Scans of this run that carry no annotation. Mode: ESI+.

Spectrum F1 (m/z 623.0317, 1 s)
331.9526	171
393.9699	221
413.9781	140
455.9882	233
475.9937	267
477.9889	422
540.0045	1000
541.0085	157
558.0128	356
623.0297	988

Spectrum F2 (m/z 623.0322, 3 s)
331.9545	133
393.9706	245
413.9742	179
415.9710	141
455.9862	147
475.9935	260
477.9893	439
540.0059	1000
558.0157	377
623.0325	999

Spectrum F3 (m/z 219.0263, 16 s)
104.1084	1000
143.1193	131
144.1064	193
155.1209	42

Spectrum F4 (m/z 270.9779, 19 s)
104.9949	160
134.0218	127
135.0054	1000
136.0100	48
136.0715	50
156.0366	53
160.0368	46
203.0465	76
205.0702	61
225.0383	52

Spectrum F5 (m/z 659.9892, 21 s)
135.0050	660
150.9780	1000
166.9530	386
192.0407	202
226.9491	122
270.9721	163
286.9525	213
315.0082	348
330.9742	151
359.0296	184

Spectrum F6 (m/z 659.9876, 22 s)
135.0034	816
150.9774	1000
166.9499	432
176.0721	275
192.0354	285
202.9946	301
242.9276	402
270.9785	299
296.9953	225
315.0017	219

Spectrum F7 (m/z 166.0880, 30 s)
103.0580	967
104.0616	44
107.0516	29
119.0724	22
120.0818	1000
121.0861	145

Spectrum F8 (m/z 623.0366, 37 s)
331.9523	170
393.9694	356
415.9740	209
455.9868	180
475.9939	266
477.9890	444
540.0053	1000
541.0030	189
558.0237	309
623.0325	878

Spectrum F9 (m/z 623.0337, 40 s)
269.9355	116
331.9560	206
393.9653	281
455.9811	228
475.9993	166
477.9866	456
540.0046	963
541.0039	153
558.0190	358
623.0337	1000

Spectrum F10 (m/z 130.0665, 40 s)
102.0474	27
103.0537	168
104.0594	16
128.0253	18
128.0483	58
128.0747	13
130.0668	1000

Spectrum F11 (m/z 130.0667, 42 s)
103.0555	225
130.0669	1000

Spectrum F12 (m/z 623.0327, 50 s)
331.9540	160
393.9673	263
413.9788	137
415.9746	152
455.9882	214
475.9972	250
477.9903	391
540.0060	1000
558.0139	350
623.0326	846

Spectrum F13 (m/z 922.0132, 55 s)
136.0614	76
142.9375	46
237.9779	42
248.1354	48
361.8842	47
392.1353	48
414.1152	51
422.0764	44
423.0446	43
922.0168	1000

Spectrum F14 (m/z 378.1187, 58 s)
147.0809	653
148.0876	128
161.0979	257
175.0723	134
189.0926	1000
190.0950	107
203.0744	131
217.0546	121
217.0878	557
218.0908	127

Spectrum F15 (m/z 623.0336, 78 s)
331.9547	154
393.9707	260
413.9755	206
415.9720	165
455.9868	239
475.9933	279
477.9878	443
540.0063	1000
558.0192	381
623.0335	893

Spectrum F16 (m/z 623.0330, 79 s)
331.9524	120
393.9713	254
413.9759	151
415.9692	113
455.9882	215
475.9954	253
477.9880	359
540.0058	1000
558.0171	317
623.0328	829

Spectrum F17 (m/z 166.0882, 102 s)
103.0566	792
104.0370	30
104.0604	153
107.0572	34
118.0693	59
119.0707	43
120.0831	1000
121.0895	88
122.0875	50

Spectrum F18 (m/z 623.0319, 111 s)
331.9563	129
393.9689	257
413.9748	160
415.9736	139
455.9881	226
475.9914	243
477.9922	466
540.0048	1000
558.0162	392
623.0330	898

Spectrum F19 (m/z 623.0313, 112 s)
393.9689	223
413.9741	186
415.9717	181
455.9843	218
475.9930	267
477.9891	416
540.0055	1000
541.0076	153
558.0166	326
623.0307	936

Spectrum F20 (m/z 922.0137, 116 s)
517.1487	40
519.9625	30
643.9901	41
789.9766	51
798.9744	31
922.0134	1000

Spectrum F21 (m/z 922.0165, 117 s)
370.0794	33
624.2340	37
677.9737	49
790.0065	33
922.0112	1000

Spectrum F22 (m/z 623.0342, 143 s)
393.9714	244
413.9757	158
415.9701	120
455.9856	204
475.9942	266
477.9890	419
540.0051	1000
541.0110	129
558.0189	347
623.0327	904

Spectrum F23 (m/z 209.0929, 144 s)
103.0565	272
107.0511	28
108.0693	29
118.0620	33
120.0832	1000
121.0857	103
131.0566	35
134.0561	32
149.0591	28
166.0829	47

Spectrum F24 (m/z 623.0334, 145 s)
331.9569	130
393.9691	191
413.9776	135
455.9891	233
475.9929	242
477.9873	371
540.0072	1000
541.0040	130
558.0203	290
623.0327	848

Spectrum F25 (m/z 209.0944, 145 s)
96.0499	21
103.0246	24
103.0592	151
104.0596	35
107.0495	42
120.0406	39
120.0827	1000
121.0851	136
131.0435	28

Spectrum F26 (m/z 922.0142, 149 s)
301.0697	140
302.0781	40
352.0508	31
364.0624	31
423.1698	69
449.1138	50
458.0775	56
678.0000	36
789.9661	65
922.0135	1000

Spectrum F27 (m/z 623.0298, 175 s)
331.9534	141
393.9719	247
413.9782	155
415.9710	154
455.9858	190
475.9960	225
477.9887	385
540.0051	1000
558.0173	352
623.0305	876

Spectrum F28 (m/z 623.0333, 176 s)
331.9534	150
393.9691	237
413.9781	166
415.9722	138
455.9849	210
475.9938	221
477.9882	401
540.0059	1000
558.0156	409
623.0306	831

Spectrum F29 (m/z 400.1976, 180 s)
125.0980	83
126.0220	185
131.0852	69
149.0968	148
163.1124	83
165.0925	1000
166.0975	129
189.1319	100
191.1427	72
209.1551	92

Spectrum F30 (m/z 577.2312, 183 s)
139.0883	98
171.0865	54
323.1095	50
332.0871	58
333.0909	83
403.2028	163
447.1157	52
447.1642	85
475.1626	57
577.2288	1000

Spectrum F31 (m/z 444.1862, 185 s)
147.1046	120
151.0744	224
152.0805	114
189.1256	1000
190.1365	261
191.1409	120
207.1394	667
250.1437	126
383.1743	465
384.1745	215

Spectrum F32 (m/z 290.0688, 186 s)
108.0125	59
109.0667	151
112.0568	43
126.0262	142
127.0260	44
137.0615	1000
138.0640	50
165.0580	412
202.0632	40
206.0439	40

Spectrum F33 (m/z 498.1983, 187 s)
97.0650	65
138.0247	238
156.0041	147
156.0343	1000
157.0992	80
158.0325	123
167.1380	81
255.1131	84
306.1021	60
322.1729	188

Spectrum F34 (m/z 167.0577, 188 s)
96.0056	220
99.1010	223
115.0064	207
133.0133	297
151.0275	1000
152.0296	257
167.0600	539

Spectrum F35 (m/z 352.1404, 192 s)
109.1026	51
123.1202	76
135.1201	63
138.0236	563
151.1161	118
153.1319	92
156.0341	1000
290.1385	121
308.1494	55
318.1355	54

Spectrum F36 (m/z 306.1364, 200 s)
95.0852	169
107.0906	250
108.0129	207
109.1036	147
121.1051	138
123.1186	177
126.0255	1000
135.1194	176
137.1288	153
153.1250	151

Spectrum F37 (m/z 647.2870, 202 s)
126.0238	202
153.1297	128
179.1108	99
276.1278	165
278.1404	1000
279.1481	120
280.1381	52
304.1178	50
306.1367	199
324.1404	103

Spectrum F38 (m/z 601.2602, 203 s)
178.0532	47
184.0706	51
458.2396	175
459.2312	38
476.2455	415
477.2224	37
477.2565	62
583.2485	157
584.2582	45
601.2597	1000

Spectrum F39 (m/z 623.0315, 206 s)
331.9550	147
393.9704	249
413.9771	137
415.9716	152
455.9876	212
475.9952	233
477.9874	398
540.0048	1000
558.0168	355
623.0317	915

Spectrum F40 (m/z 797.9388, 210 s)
307.2415	42
460.2503	58
478.2607	1000
479.2643	281
480.2618	90
496.2709	264
497.2755	76
514.2828	169
515.2856	56
532.2936	89

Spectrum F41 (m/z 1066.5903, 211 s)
307.2394	32
460.2511	53
478.2608	1000
479.2645	332
480.2620	101
496.2716	270
497.2749	89
514.2811	161
515.2854	56
532.2921	75

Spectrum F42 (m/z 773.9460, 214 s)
337.2513	94
462.2650	613
463.2684	179
464.2669	56
480.2754	1000
481.2793	303
482.2776	85
498.2863	262
499.2895	78
516.2970	121

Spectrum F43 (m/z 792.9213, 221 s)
337.2513	169
462.2655	908
463.2690	288
480.2764	1000
481.2784	312
482.2776	90
498.2858	188
500.2138	186
518.2245	102
554.2444	95

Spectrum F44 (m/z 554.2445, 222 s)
199.9909	17
218.0026	10
500.2129	14
518.2214	41
519.2279	12
536.2352	145
537.2359	42
538.2358	14
554.2441	1000

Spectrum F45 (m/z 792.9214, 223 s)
337.2506	218
462.2654	994
463.2701	312
480.2757	1000
481.2798	309
482.2785	87
498.2871	164
500.2145	200
518.2239	99
554.2443	112

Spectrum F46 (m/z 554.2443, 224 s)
199.9917	20
218.0079	20
500.2114	20
518.2184	42
519.2316	20
536.2373	134
537.2440	54
538.1833	11
538.2328	20
554.2441	1000

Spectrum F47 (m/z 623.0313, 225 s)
393.9706	286
413.9752	155
415.9692	159
455.9873	231
475.9952	228
477.9887	455
540.0041	1000
541.0082	137
558.0177	384
623.0295	927

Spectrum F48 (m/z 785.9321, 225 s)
337.2473	197
462.2650	925
463.2659	298
480.2757	1000
481.2780	271
498.2898	275
502.2567	170
520.2647	237
538.2825	987
539.2823	293

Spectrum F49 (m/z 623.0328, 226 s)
331.9539	159
393.9702	301
413.9750	181
415.9706	139
455.9856	242
475.9930	212
477.9884	443
540.0054	1000
558.0160	312
623.0324	881

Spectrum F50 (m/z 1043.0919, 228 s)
462.2646	692
463.2696	258
480.2771	1000
481.2817	299
498.2878	825
499.2903	232
516.2970	573
538.2818	812
539.2823	250
1031.5911	241

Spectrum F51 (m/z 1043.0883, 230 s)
462.2646	671
463.2670	225
480.2763	1000
481.2822	311
498.2886	764
499.2922	245
516.2969	546
517.3053	214
538.2789	985
539.2823	238

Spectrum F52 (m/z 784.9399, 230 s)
337.2515	131
462.2682	788
463.2747	258
480.2747	612
481.2790	225
498.2869	156
502.2613	108
520.2683	231
538.2805	1000
539.2840	299

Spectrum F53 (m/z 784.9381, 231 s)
337.2529	170
462.2668	952
463.2704	326
480.2740	650
481.2773	204
498.2845	195
502.2590	141
520.2701	245
538.2793	1000
539.2866	285

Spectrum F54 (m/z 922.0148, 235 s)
462.2611	69
463.2629	33
480.2768	65
740.1452	20
790.0248	37
922.0137	1000

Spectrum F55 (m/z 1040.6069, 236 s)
462.2652	644
480.2774	1000
481.2812	355
498.2868	712
499.2891	251
516.2997	654
517.3036	196
538.2800	929
539.2815	250
1031.5980	236

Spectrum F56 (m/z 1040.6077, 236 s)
462.2657	564
480.2786	847
481.2803	264
498.2885	751
499.2935	273
516.2983	517
517.2991	176
538.2792	1000
539.2808	211
1031.5946	188

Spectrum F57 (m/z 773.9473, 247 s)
337.2509	126
462.2655	828
463.2697	250
464.2683	72
480.2761	1000
481.2795	301
482.2777	89
498.2870	325
499.2903	94
516.2972	129

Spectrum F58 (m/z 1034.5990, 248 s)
337.2513	75
462.2657	537
463.2689	170
464.2675	51
480.2761	1000
481.2795	308
482.2777	95
498.2864	274
499.2899	88
516.2976	127

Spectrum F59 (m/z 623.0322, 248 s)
331.9544	138
393.9704	241
413.9754	142
415.9719	131
455.9876	204
475.9941	231
477.9875	434
540.0053	1000
558.0172	339
623.0317	954

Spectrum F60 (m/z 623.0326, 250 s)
393.9717	215
413.9778	133
415.9719	135
455.9875	172
475.9924	213
477.9892	373
540.0062	1000
541.0103	110
558.0147	316
623.0309	981

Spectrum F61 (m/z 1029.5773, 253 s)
283.2417	93
460.2500	101
462.2657	71
478.2603	1000
479.2633	290
480.2708	239
496.2712	96
498.2863	106
514.2811	124
516.2953	78

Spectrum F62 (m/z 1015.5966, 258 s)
462.2663	256
463.2686	71
464.2814	1000
465.2845	296
466.2823	91
478.2619	80
480.2758	312
481.2797	83
482.2903	153
498.2872	84

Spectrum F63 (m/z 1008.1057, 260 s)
464.2816	1000
465.2853	282
466.2835	105
478.2601	70
480.2751	110
482.2918	470
483.2958	135
500.3009	188
522.2863	143
999.6061	77

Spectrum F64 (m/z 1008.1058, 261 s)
464.2813	1000
465.2845	299
466.2836	117
480.2777	115
482.2923	456
483.2963	131
498.2875	76
500.3037	184
522.2862	156
999.6025	90

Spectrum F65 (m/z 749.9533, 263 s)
201.1637	20
339.2677	38
464.2809	1000
465.2838	301
466.2815	84
482.2913	116
483.2926	35
500.3008	24

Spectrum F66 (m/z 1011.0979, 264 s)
462.2663	92
464.2808	1000
465.2848	305
478.2610	97
480.2770	174
482.2919	459
483.2942	125
498.2873	107
500.3022	168
522.2856	203

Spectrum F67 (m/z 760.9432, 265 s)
462.2664	141
464.2804	1000
465.2831	307
466.2817	92
480.2744	120
482.2919	142
486.2632	154
504.2758	174
522.2830	379
523.2855	114

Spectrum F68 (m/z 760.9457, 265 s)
462.2655	135
464.2817	1000
465.2832	279
466.2841	93
480.2762	109
482.2919	127
486.2643	145
504.2731	160
522.2847	370
523.2850	126

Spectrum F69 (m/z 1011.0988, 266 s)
462.2680	86
464.2814	1000
465.2837	286
478.2607	95
480.2763	177
482.2921	413
483.2932	132
498.2873	109
500.3021	171
522.2863	194

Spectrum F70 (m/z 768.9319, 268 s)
462.2682	62
464.2824	1000
465.2871	289
466.2789	105
482.2882	86
486.2669	65
502.2354	75
504.2735	87
522.2831	236
523.2936	71

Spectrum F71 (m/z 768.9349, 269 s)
464.2797	1000
465.2836	253
466.2825	77
480.2797	77
482.2906	111
486.2606	72
504.2750	91
522.2851	252
523.2848	56
538.2805	51

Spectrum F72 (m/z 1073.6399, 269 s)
464.2823	292
500.2814	89
518.2910	174
520.3085	1000
521.3114	331
522.3121	99
536.2973	180
538.3173	629
539.3204	181
556.3307	179

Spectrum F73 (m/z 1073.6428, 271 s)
464.2803	385
465.2826	161
518.2939	135
520.3076	1000
521.3104	331
522.3120	135
536.3088	177
538.3201	602
539.3249	245
556.3287	118

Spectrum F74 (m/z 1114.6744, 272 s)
385.3103	1000
386.3160	215
403.3196	797
404.3259	217
421.3317	199
464.2834	823
465.2844	259
482.2976	137
561.3456	142
579.3502	128

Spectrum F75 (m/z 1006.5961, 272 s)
464.2814	1000
465.2845	491
466.2830	306
467.2804	147
480.2780	109
482.2927	453
483.2950	214
484.2926	114
500.3020	180
522.2842	134

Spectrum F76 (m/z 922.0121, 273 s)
354.2820	45
372.2924	54
404.3163	43
408.3124	38
425.2129	31
464.2697	160
465.2787	68
480.2411	28
789.9734	40
922.0164	1000

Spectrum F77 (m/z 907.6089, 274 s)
337.2512	212
354.2774	1000
355.2802	267
372.2879	713
373.2914	180
390.2981	214
408.3090	436
409.3122	110
464.2814	462
465.2842	141

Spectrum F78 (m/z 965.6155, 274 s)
337.2515	232
412.2830	1000
413.2861	312
430.2946	621
431.2976	192
448.3035	187
464.2819	602
465.2872	156
466.3144	194
522.2845	185

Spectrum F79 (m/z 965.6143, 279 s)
339.2680	31
412.2866	28
430.2959	104
431.2932	32
448.3013	29
464.2819	1000
465.2846	283
466.2799	91
482.2934	93
483.2909	31

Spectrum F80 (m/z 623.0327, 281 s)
393.9694	217
413.9744	153
415.9726	149
455.9867	178
475.9954	241
477.9894	363
540.0062	1000
541.0085	122
558.0162	326
623.0314	961

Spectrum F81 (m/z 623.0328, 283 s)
331.9549	152
393.9720	236
413.9764	171
415.9709	146
455.9878	208
475.9937	225
477.9892	398
540.0067	993
558.0162	327
623.0323	1000

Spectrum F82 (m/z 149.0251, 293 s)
109.0320	42
111.0498	102
112.0535	25
121.0320	1000
122.0338	76
149.0248	935

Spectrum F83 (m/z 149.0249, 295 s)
108.0236	27
109.0273	46
111.0164	28
111.0465	59
120.9899	26
121.0324	1000
122.0341	220
136.0896	26
149.0252	898

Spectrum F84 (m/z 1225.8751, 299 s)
355.2613	469
356.2632	104
373.2721	1000
374.2749	267
375.2790	40
391.2833	80
799.5754	63
817.5829	216
818.5865	103
819.5938	36

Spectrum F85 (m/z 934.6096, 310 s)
283.2408	573
284.2444	121
377.2833	124
502.2965	957
503.2996	346
504.3007	141
520.3079	1000
521.3105	316
522.3192	439
523.3218	109

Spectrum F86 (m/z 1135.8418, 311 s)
325.2514	86
326.2556	23
343.2613	1000
344.2653	244
345.2664	29
361.2720	148
362.2765	42

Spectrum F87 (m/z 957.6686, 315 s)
253.1961	75
407.2936	71
413.3027	64
425.3039	1000
426.3066	323
427.3111	54
431.3088	51
443.3150	459
444.3167	125
484.3588	55

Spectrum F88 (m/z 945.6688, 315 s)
411.2832	96
413.3031	1000
414.3089	316
425.3041	616
426.3073	202
429.3337	89
431.3142	661
432.3193	207
443.3142	245
444.3209	86

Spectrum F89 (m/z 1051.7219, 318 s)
337.2500	167
502.3297	819
503.3331	303
520.3447	679
521.3423	239
538.3522	526
539.3535	184
556.3622	1000
557.3623	350
578.3454	97

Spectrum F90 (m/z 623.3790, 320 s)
331.9529	138
383.3289	164
393.9691	298
413.9775	133
415.9733	153
455.9835	253
475.9882	270
477.9867	400
540.0038	1000
558.0128	349

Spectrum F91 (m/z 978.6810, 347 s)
104.1102	208
184.0742	459
459.2484	59
518.3192	224
520.3405	104
526.3261	58
542.3184	63
544.3382	1000
545.3425	301
546.3499	62

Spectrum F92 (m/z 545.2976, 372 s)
104.1095	231
124.9997	30
146.9841	51
184.0741	1000
185.0779	51
203.1817	23
339.2876	42
361.2740	29
485.2618	118
486.2641	31

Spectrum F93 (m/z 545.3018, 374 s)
104.1089	214
125.0033	34
146.9827	50
184.0741	1000
185.0787	40
339.2903	87
361.2675	35
485.2617	152
486.2654	58
530.3657	30

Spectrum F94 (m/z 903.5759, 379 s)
184.0763	67
441.2990	165
442.2934	27
463.2789	1000
464.2822	272
465.2809	47
481.2885	63
546.3491	21

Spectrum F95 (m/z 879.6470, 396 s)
429.3340	44
449.3001	508
450.3045	239
450.8083	54
451.3149	1000
452.3190	311
453.3215	47
467.3110	42
469.3266	294
470.3301	90

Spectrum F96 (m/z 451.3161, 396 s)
134.1079	46
149.1257	37
165.0948	39
184.0747	129
189.1574	43
251.1651	38
313.2838	31
392.3280	30
449.3006	551
451.3153	1000

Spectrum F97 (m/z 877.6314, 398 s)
449.3001	1000
449.8023	181
450.3055	452
450.8105	110
451.3144	485
451.8175	27
452.3194	120
467.3098	58
469.3259	130
470.3291	36

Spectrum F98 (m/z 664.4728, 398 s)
184.0744	159
449.3002	1000
450.3059	355
451.3153	410
452.3191	141
467.3150	79
468.3160	28
469.3264	147
470.3387	62
490.3281	48

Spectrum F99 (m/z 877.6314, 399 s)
449.3005	1000
450.3050	319
451.3152	634
452.3187	168
467.3121	95
468.3137	26
469.3257	228
470.3300	47
490.3290	36
492.3459	27

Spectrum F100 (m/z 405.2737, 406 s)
167.0642	58
171.1082	68
182.0738	60
184.0754	424
215.1825	51
223.0559	53
225.0374	50
264.2719	78
299.0532	52
405.2755	1000

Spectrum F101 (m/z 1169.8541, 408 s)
405.2737	1000
406.2779	297
407.2808	41
423.2851	452
424.2885	134
446.3011	57
787.5615	71
788.5690	40

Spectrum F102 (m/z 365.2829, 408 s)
95.0908	729
121.1005	542
131.0822	423
144.0906	461
161.0960	516
173.0957	729
199.1145	502
209.1341	412
213.1239	406
365.2827	1000

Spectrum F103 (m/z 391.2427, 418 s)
99.0382	73
167.0533	63
184.0749	134
223.0618	84
225.0432	157
299.0568	87
349.1856	370
350.1644	85
350.1999	101
391.2415	1000

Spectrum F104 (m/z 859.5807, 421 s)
403.2939	58
435.2832	884
436.2849	223
447.2846	1000
448.2881	337
449.2885	60
453.2940	362
454.2962	122
465.2945	98
476.3070	53

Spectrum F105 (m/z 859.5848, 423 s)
184.0762	221
435.2845	951
436.2875	213
445.2703	71
447.2834	1000
448.2861	222
449.2911	138
453.2957	411
454.3031	135
465.2959	136

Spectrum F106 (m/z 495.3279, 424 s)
104.1132	45
111.1209	49
157.0144	74
163.0041	43
184.0728	483
199.0215	651
216.9749	37
217.0314	1000
218.0390	81
495.3228	87

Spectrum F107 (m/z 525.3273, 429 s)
104.1099	167
155.0118	84
168.0031	77
184.0726	921
185.0790	92
224.0350	198
258.1134	40
339.2831	70
341.3036	1000
342.3036	172

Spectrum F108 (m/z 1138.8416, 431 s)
146.9826	127
627.5315	129
751.5240	240
752.5229	120
808.5339	80
808.5832	141
809.5831	83
810.5973	1000
811.5999	423
812.6016	109

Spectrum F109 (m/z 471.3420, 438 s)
161.1044	49
211.1479	33
221.1224	36
325.7540	32
433.3107	65
451.3095	37
453.3226	38
454.3441	30
469.3123	220
471.3432	1000

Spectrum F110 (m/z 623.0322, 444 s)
393.9702	182
395.9630	116
413.9742	206
415.9679	147
455.9814	261
475.9922	180
477.9908	480
540.0055	1000
558.0200	396
623.0306	856

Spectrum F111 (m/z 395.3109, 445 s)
96.0812	26
155.0167	39
184.0712	147
189.1592	44
206.2048	28
264.2660	125
271.2179	29
361.1901	26
379.3333	27
395.3094	1000

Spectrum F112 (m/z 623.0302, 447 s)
331.9513	170
393.9704	198
413.9670	108
455.9874	176
475.9958	225
477.9865	399
540.0021	921
541.0082	111
558.0205	318
623.0297	1000

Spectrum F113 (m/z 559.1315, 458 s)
223.0630	16
225.0504	14
227.0439	9
285.0060	10
299.0600	12
301.0565	13
303.0211	9
356.0674	9
357.0685	15
559.1305	1000

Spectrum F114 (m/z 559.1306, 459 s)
223.0618	8
224.0651	6
225.0515	11
226.0464	7
227.0414	7
285.0093	6
287.0095	8
301.0598	11
357.0683	13
559.1300	1000

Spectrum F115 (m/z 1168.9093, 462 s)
146.9819	79
627.5341	91
749.5092	57
751.5258	229
752.5295	94
808.5833	213
809.5879	94
810.5977	1000
811.6042	498
812.6050	142

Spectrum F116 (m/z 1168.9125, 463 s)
146.9835	90
184.0741	109
627.5222	70
751.5259	194
752.5257	88
808.5831	196
809.5862	103
810.5978	1000
811.6005	464
812.6070	138

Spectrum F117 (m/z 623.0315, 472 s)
331.9482	148
393.9693	272
413.9719	221
455.9956	185
475.9981	301
477.9832	390
540.0051	1000
541.0120	227
558.0084	294
623.0352	999

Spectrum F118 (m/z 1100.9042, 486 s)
496.3548	1000
497.3597	315
498.3627	92
499.3593	23
1098.8896	61
1100.9061	204

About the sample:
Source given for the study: animalia
Mass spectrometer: maXis
Preparation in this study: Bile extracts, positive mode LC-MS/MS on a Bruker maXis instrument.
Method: positive mode LC-MS/MS, maXis
Material: bile
Data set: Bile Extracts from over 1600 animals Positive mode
